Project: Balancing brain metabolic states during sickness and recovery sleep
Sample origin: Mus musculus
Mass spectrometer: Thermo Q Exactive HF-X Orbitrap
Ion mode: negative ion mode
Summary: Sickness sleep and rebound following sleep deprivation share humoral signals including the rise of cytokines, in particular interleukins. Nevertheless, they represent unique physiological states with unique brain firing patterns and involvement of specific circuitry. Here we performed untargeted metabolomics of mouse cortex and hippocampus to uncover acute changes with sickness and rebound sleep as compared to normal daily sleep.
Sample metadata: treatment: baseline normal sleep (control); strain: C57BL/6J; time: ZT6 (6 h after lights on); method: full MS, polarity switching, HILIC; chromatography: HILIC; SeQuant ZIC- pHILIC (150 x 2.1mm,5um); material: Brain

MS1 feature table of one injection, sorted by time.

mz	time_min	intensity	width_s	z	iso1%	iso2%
196.9149	10.86	9.9e5	12	-	-	-
131.7240	10.86	6.7e5	16	-	-	-
349.0140	10.86	5.0e5	12	-	-	-
157.5199	10.86	4.1e5	16	-	-	-
174.9437	10.88	3.4e6	9	-	-	-
106.9646	10.88	2.4e6	10	-	-	-
185.9413	10.88	2.3e6	11	-	-	-
205.9385	10.88	1.4e6	11	-	-	-
403.8320	10.88	1.1e6	16	-	-	-
76.9798	10.88	8.6e5	10	-	-	-
131.7225	10.88	8.2e5	14	-	-	-
394.8366	10.88	4.4e5	18	-	-	-
304.2790	10.88	4.1e5	13	-	-	-
156.9490	10.90	2.9e6	8	1	12	-
350.9306	10.90	2.9e6	11	-	-	-
86.9811	10.90	2.8e6	9	-	-	-
350.9724	10.90	2.3e6	13	-	-	-
156.9406	10.90	2.1e6	14	-	-	-
966.7961	10.90	1.9e6	46	-	-	-
350.9030	10.90	1.7e6	16	-	-	-
350.8644	10.90	1.4e6	16	-	-	-
407.8381	10.90	1.4e6	11	-	-	-
156.9344	10.90	9.3e5	7	-	-	-
205.9133	10.90	9.1e5	7	-	-	-
879.3152	10.90	5.3e5	16	-	-	-
332.9102	10.90	4.6e5	17	-	-	-
138.9354	10.92	2.1e6	16	-	-	-
350.9763	10.92	1.4e6	16	-	-	-
249.8847	10.92	1.2e6	13	-	-	-
286.8965	10.92	7.4e5	11	-	-	-
408.8355	10.92	5.9e5	14	-	-	-
116.0797	10.92	5.7e5	10	-	-	-
156.9621	10.93	3.0e6	13	-	-	-
350.9074	10.93	3.0e6	12	-	-	-
174.9454	10.93	1.8e6	11	-	-	-
80.9632	10.93	9.8e5	11	-	-	-
78.9644	10.93	8.1e5	17	-	-	-
216.9341	10.93	7.5e5	13	-	-	-
550.8424	10.95	1.3e6	21	-	-	-
156.9384	10.95	7.8e5	14	-	-	-
174.9845	10.95	6.7e5	12	-	-	-
156.9426	10.97	3.3e6	16	-	-	-
94.0379	10.97	3.4e5	64	-	-	-
116.9642	10.99	6.3e5	12	-	-	-
350.9419	10.99	4.9e5	18	-	-	-
350.8842	10.99	3.4e5	6	-	-	-
272.9330	11.01	5.8e5	22	-	-	-
174.9643	11.03	2.9e6	16	-	-	-
386.8579	11.03	4.6e5	11	-	-	-
967.2972	11.03	3.5e5	38	-	-	-
216.9251	11.05	5.8e5	46	-	-	-
143.1076	11.06	3.6e6	38	-	-	-
156.9504	11.06	1.8e6	27	-	-	-
88.9879	11.06	1.2e6	9	-	-	-
86.9763	11.06	8.7e5	14	-	-	-
156.9421	11.08	1.7e6	11	-	-	-
151.0399	11.08	9.3e5	286	-	-	-
71.0137	11.08	2.4e5	22	-	-	-
791.3332	11.10	4.4e5	7	-	-	-
124.0402	11.10	3.7e5	26	-	-	-
234.9356	11.12	7.9e5	13	-	-	-
889.8012	11.12	3.5e5	8	-	-	-
156.9817	11.12	2.7e5	22	-	-	-
349.0141	11.12	1.5e5	6	-	-	-
152.0352	11.14	6.7e5	839	-	-	-
138.9705	11.14	4.2e5	8	-	-	-
157.5199	11.14	2.0e5	21	-	-	-
87.0451	11.16	3.3e6	38	-	-	-
194.9273	11.19	3.1e6	8	-	-	-
448.8879	11.19	2.1e6	12	-	-	-
84.0090	11.19	1.8e6	58	-	-	-
128.0352	11.19	1.5e6	67	-	-	-
350.9086	11.19	9.3e5	22	-	-	-
165.0407	11.19	4.4e5	170	-	-	-
68.2318	11.19	3.7e5	15	-	-	-
273.9234	11.19	3.3e5	13	-	-	-
113.0243	11.19	2.4e5	31	-	-	-
196.9232	11.21	4.0e5	8	-	-	-
68.2324	11.21	3.1e5	15	-	-	-
196.8947	11.21	2.5e5	8	-	-	-
239.0531	11.21	1.5e5	12	-	-	-
98.9558	11.23	5.4e5	12	-	-	-
254.9134	11.23	3.1e5	11	-	-	-
284.2674	11.23	2.4e5	11	-	-	-
96.9694	11.27	2.4e6	8	-	-	-
98.0246	11.27	3.2e5	58	-	-	-
334.3401	11.27	1.5e5	8	-	-	-
351.3109	11.29	4.0e5	26	-	-	-
88.0484	11.29	1.8e5	19	-	-	-
78.9648	11.29	1.7e5	7	-	-	-
100.0405	11.29	1.4e5	19	-	-	-
350.9332	11.31	8.1e5	55	-	-	-
143.1075	11.32	3.1e6	8	-	-	-
96.9695	11.32	2.6e6	7	-	-	-
129.0920	11.32	2.4e6	63	-	-	-
234.9357	11.32	8.3e5	29	-	-	-
704.8533	11.32	2.2e5	25	-	-	-
200.1736	11.34	1.6e5	8	-	-	-
168.0301	11.34	1.5e5	12	-	-	-
174.9366	11.36	2.4e6	4	-	-	-
528.8640	11.36	4.2e5	39	-	-	-
80.9651	11.36	1.9e5	41	-	-	-
88.9879	11.36	1.4e5	41	-	-	-
138.0195	11.38	3.8e6	7	-	-	-
135.0450	11.38	4.0e5	40	-	-	-
268.9386	11.38	1.8e5	6	-	-	-
76.9793	11.38	1.5e5	24	-	-	-
88.0039	11.38	1.5e5	43	-	-	-
93.0345	11.40	3.8e6	9	-	-	-
89.0243	11.40	1.2e6	97	-	-	-
352.8996	11.40	9.8e5	34	-	-	-
156.9498	11.42	9.0e5	34	-	-	-
103.9988	11.42	2.9e5	118	-	-	-
174.0408	11.42	2.4e5	8	-	-	-
147.0298	11.42	1.8e5	20	-	-	-
111.0086	11.44	6.0e5	11	-	-	-
350.8663	11.45	4.3e5	12	-	-	-
570.8012	11.45	1.7e5	32	-	-	-
154.9656	11.45	1.4e5	16	-	-	-
174.9524	11.47	3.6e6	20	-	-	-
350.9085	11.47	7.4e5	21	-	-	-
85.0294	11.47	4.8e5	194	-	-	-
129.0192	11.47	3.3e5	13	-	-	-
252.9436	11.47	2.2e5	30	-	-	-
350.9410	11.47	1.8e5	24	-	-	-
138.0195	11.49	3.9e6	9	-	-	-
174.9638	11.49	1.1e6	17	-	-	-
366.9834	11.49	1.7e5	8	-	-	-
276.8859	11.49	1.5e5	44	-	-	-
174.9386	11.51	2.3e6	6	-	-	-
217.8932	11.51	4.3e5	10	-	-	-
307.8762	11.51	2.6e5	12	-	-	-
185.0817	11.53	2.2e5	30	-	-	-
616.7600	11.53	1.6e5	9	-	-	-
178.8841	11.53	1.6e5	58	-	-	-
101.0608	11.55	3.8e6	6	-	-	-
96.9695	11.55	2.2e6	15	-	-	-
129.0920	11.55	2.2e6	4	-	-	-
612.7581	11.55	3.7e5	8	-	-	-
138.0195	11.57	3.6e6	8	-	-	-
174.9752	11.57	2.3e6	13	-	-	-
305.8753	11.57	7.7e5	9	-	-	-
174.9696	11.57	6.0e5	22	-	-	-
112.0515	11.57	4.5e5	191	-	-	-
890.7875	11.57	3.7e5	21	-	-	-
306.8754	11.57	3.6e5	9	-	-	-
219.8941	11.57	3.0e5	7	-	-	-
317.8600	11.57	1.9e5	22	-	-	-
281.9337	11.59	5.2e5	138	-	-	-
490.8634	11.59	2.6e5	10	-	-	-
177.0917	11.59	1.9e5	30	-	-	-
182.9640	11.59	1.5e5	10	-	-	-
80.9746	11.60	5.6e5	74	-	-	-
201.4123	11.60	5.3e5	6	-	-	-
254.9229	11.60	4.7e5	38	-	-	-
156.9527	11.60	1.5e5	19	-	-	-
175.0780	11.60	1.5e5	8	-	-	-
314.8994	11.62	3.3e6	10	-	-	-
156.9611	11.62	4.9e5	8	-	-	-
174.9164	11.62	3.2e5	10	-	-	-
174.9373	11.64	2.3e6	9	-	-	-
430.8865	11.64	1.4e5	31	-	-	-
143.1076	11.66	3.1e6	9	-	-	-
174.9987	11.66	4.4e5	19	-	-	-
344.3193	11.66	2.5e5	21	-	-	-
185.1181	11.66	1.6e5	63	-	-	-
219.1753	11.68	2.9e6	106	-	-	-
129.0920	11.68	2.5e6	12	-	-	-
96.9695	11.68	2.1e6	8	-	-	-
791.8336	11.68	2.3e5	13	-	-	-
326.8452	11.68	1.8e5	20	-	-	-
625.8569	11.68	1.5e5	8	-	-	-
143.1076	11.70	3.4e6	4	-	-	-
87.0450	11.70	3.3e6	15	-	-	-
155.1077	11.70	2.3e5	104	-	-	-
239.1400	11.70	1.8e5	38	-	-	-
107.0501	11.70	1.7e5	37	-	-	-
182.9640	11.70	1.6e5	64	-	-	-
703.3510	11.70	1.5e5	4	-	-	-
441.1116	11.72	1.5e5	47	-	-	-
174.9750	11.73	2.2e6	8	-	-	-
350.9736	11.73	3.8e5	11	-	-	-
86.9812	11.73	2.3e5	10	-	-	-
156.9615	11.75	6.4e5	7	-	-	-
86.9766	11.75	2.0e5	13	-	-	-
450.8457	11.75	1.7e5	34	-	-	-
143.1076	11.77	3.2e6	7	-	-	-
174.9622	11.77	1.8e6	19	-	-	-
350.9086	11.77	6.9e5	32	-	-	-
156.9294	11.77	5.9e5	6	-	-	-
174.9155	11.77	3.5e5	7	-	-	-
174.9784	11.77	2.3e5	13	-	-	-
350.8995	11.77	1.7e5	12	-	-	-
350.8840	11.77	1.4e5	16	-	-	-
219.1753	11.79	2.6e6	15	-	-	-
608.8306	11.79	3.2e5	16	-	-	-
448.8973	11.79	2.6e5	105	-	-	-
278.8715	11.79	2.5e5	17	-	-	-
460.8608	11.79	1.7e5	10	-	-	-
174.9377	11.81	2.2e6	7	-	-	-
